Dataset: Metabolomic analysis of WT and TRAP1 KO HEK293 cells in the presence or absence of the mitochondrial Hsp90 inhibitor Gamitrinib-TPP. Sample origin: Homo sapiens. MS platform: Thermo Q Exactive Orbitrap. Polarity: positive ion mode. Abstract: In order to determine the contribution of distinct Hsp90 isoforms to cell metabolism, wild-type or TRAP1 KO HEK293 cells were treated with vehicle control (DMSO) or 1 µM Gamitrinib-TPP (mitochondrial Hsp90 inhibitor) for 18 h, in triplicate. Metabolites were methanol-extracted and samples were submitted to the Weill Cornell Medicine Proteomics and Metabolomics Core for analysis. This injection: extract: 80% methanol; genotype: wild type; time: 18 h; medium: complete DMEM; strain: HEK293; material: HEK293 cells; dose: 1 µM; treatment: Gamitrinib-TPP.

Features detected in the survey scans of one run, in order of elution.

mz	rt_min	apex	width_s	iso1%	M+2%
331.090	11.08	1.2e5	13	-	-
287.122	11.08	1.0e5	12	-	-
246.079	11.08	9.3e4	25	-	-
172.133	11.08	8.0e4	42	-	-
500.162	11.08	7.8e4	11	-	-
77.281	11.08	7.5e4	23	-	-
230.186	11.08	7.4e4	13	-	-
478.179	11.08	5.7e4	10	-	-
133.105	11.08	5.4e4	16	-	-
146.092	11.08	5.1e4	11	-	-
73.788	11.08	5.1e4	13	-	-
276.166	11.08	5.0e4	12	-	-
131.081	11.08	4.8e4	36	-	-
138.066	11.08	4.8e4	36	-	-
250.086	11.08	4.6e4	10	-	-
175.108	11.08	4.5e4	10	-	-
227.102	11.08	4.3e4	11	-	-
174.087	11.08	4.0e4	21	-	-
162.112	11.08	3.7e4	27	-	-
367.182	11.08	3.7e4	6	-	-
158.117	11.08	3.7e4	27	-	-
148.097	11.08	3.4e4	12	-	-
288.118	11.08	3.2e4	11	-	-
325.126	11.08	3.2e4	6	-	-
125.107	11.08	3.1e4	29	-	-
269.110	11.08	2.8e4	8	-	-
134.060	11.08	2.5e4	8	-	-
73.901	11.08	2.4e4	8	-	-
159.076	11.10	1.1e5	5	-	-
683.197	11.10	6.0e4	12	58	-
228.196	11.10	4.8e4	32	-	-
82.776	11.10	4.1e4	13	-	-
169.079	11.10	3.5e4	33	-	-
174.113	11.10	3.3e4	24	-	-
198.168	11.10	3.3e4	28	-	-
204.123	11.10	2.5e4	30	-	-
189.087	11.12	2.0e5	12	-	-
386.146	11.12	5.9e4	13	-	-
199.039	11.12	5.9e4	28	-	-
647.219	11.12	4.9e4	9	-	-
